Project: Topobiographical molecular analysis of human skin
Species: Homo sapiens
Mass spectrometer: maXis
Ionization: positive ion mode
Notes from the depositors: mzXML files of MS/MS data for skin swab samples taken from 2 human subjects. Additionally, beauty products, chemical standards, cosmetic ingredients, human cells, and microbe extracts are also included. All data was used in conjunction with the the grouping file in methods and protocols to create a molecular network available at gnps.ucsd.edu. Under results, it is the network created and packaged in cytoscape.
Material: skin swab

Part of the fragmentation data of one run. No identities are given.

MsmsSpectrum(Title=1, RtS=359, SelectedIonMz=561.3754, mz=np.array([127.109,144.077,157.079,203.113,245.144,251.131,274.184,277.217,281.134,289.181,313.208,337.101,343.240,346.737,365.137,525.334,542.233,543.319,552.867,553.369,558.397,561.379]), height=np.array([0.143,0.072,0.074,0.072,0.094,0.088,0.072,0.110,0.074,0.110,0.102,0.072,0.074,0.080,0.121,0.113,0.074,0.085,0.240,0.204,0.121,1.000]))

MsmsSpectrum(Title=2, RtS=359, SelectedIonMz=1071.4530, mz=np.array([119.085,205.098,207.114,211.147,223.142,249.160,259.143,347.234,389.238,449.266,509.287,648.691,771.342,772.369,831.383,891.404,951.417,990.474,1067.512,1067.665,1068.513,1071.460]), height=np.array([0.144,0.106,0.144,0.108,0.142,0.103,0.089,0.117,0.128,0.125,0.150,0.086,0.097,0.139,0.117,0.125,0.142,0.117,0.106,0.086,0.128,1.000]))

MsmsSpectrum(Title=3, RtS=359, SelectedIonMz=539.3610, mz=np.array([121.065,125.097,144.082,149.095,179.141,188.087,209.117,233.194,253.130,277.214,298.186,474.788,509.340,519.366,521.331,523.317,530.847,531.352,531.855,533.831,534.329,539.365]), height=np.array([0.120,0.086,0.071,0.126,0.077,0.077,0.103,0.097,0.080,0.140,0.077,0.083,0.094,0.111,0.077,0.083,0.391,0.243,0.114,0.077,0.080,1.000]))

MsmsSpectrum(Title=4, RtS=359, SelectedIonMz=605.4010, mz=np.array([141.053,147.080,155.092,190.099,199.146,227.128,261.113,262.114,265.144,277.148,337.110,365.136,366.138,367.137,368.141,421.244,453.190,479.258,597.389,599.904,603.381,605.403]), height=np.array([0.080,0.080,0.077,0.077,0.074,0.083,0.396,0.167,0.104,0.074,0.176,1.000,0.354,0.080,0.077,0.074,0.080,0.083,0.101,0.089,0.190,0.363]))

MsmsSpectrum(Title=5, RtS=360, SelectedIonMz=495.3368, mz=np.array([122.069,149.058,191.104,197.014,233.186,251.205,255.137,321.247,337.095,337.111,389.771,430.764,431.271,450.832,457.322,486.826,487.332,487.834,489.298,489.805,493.280,495.338]), height=np.array([0.092,0.117,0.106,0.114,0.227,0.095,0.092,0.128,0.157,0.114,0.099,0.165,0.205,0.143,0.139,0.491,0.659,0.157,0.348,0.103,0.132,1.000]))

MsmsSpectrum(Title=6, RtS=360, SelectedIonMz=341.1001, mz=np.array([105.033,106.037,141.116,149.057,155.115,163.075,164.081,195.060,207.065,244.022,283.027,295.043,298.268,315.242,330.690,339.108]), height=np.array([0.603,0.128,0.075,0.078,0.069,1.000,0.075,0.063,0.057,0.066,0.069,0.060,0.057,0.063,0.075,0.194]))

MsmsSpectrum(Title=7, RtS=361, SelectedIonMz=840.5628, mz=np.array([95.046,115.054,121.100,129.069,133.081,141.093,159.116,177.116,233.239,271.160,279.147,282.105,311.188,352.857,365.129,416.730,495.342,609.343,758.985,823.540,824.551,840.566]), height=np.array([0.045,0.045,0.056,0.044,0.057,0.052,0.078,0.044,0.047,0.045,0.047,0.045,0.045,0.044,0.064,0.052,0.049,0.049,0.049,0.089,0.047,1.000]))

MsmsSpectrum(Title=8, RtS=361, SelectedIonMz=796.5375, mz=np.array([109.066,146.091,147.081,193.132,221.152,227.138,233.185,239.136,285.185,307.133,324.143,331.164,394.344,481.253,583.039,633.318,718.888,735.475,737.288,779.529,780.523,796.542]), height=np.array([0.043,0.045,0.040,0.052,0.045,0.045,0.168,0.048,0.055,0.043,0.042,0.057,0.042,0.042,0.050,0.045,0.047,0.048,0.042,0.099,0.100,1.000]))

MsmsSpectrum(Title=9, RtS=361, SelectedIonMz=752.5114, mz=np.array([149.093,155.086,175.099,183.111,189.111,203.774,221.145,234.187,247.200,274.154,277.224,298.162,351.157,410.259,454.270,524.703,604.293,729.481,735.487,736.487,737.490,752.512]), height=np.array([0.071,0.041,0.041,0.041,0.041,0.048,0.041,0.044,0.043,0.046,0.048,0.041,0.041,0.046,0.044,0.046,0.044,0.043,0.105,0.055,0.051,1.000]))

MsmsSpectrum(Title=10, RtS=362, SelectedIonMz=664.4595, mz=np.array([105.070,109.067,121.065,158.068,160.993,203.107,215.015,233.190,234.204,247.106,324.146,340.193,362.116,365.134,368.137,370.219,384.142,475.337,647.436,648.466,661.375,664.461]), height=np.array([0.091,0.075,0.191,0.075,0.075,0.088,0.081,0.097,0.088,0.088,0.078,0.088,0.078,0.531,0.106,0.081,0.081,0.094,0.256,0.181,0.106,1.000]))

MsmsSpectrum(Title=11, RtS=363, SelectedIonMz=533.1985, mz=np.array([105.033,163.075,362.128,363.129,381.100,399.110,503.138]), height=np.array([0.100,0.104,1.000,0.108,0.051,0.099,0.103]))

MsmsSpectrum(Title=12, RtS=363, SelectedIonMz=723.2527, mz=np.array([381.109,382.112,383.106]), height=np.array([1.000,0.248,0.112]))
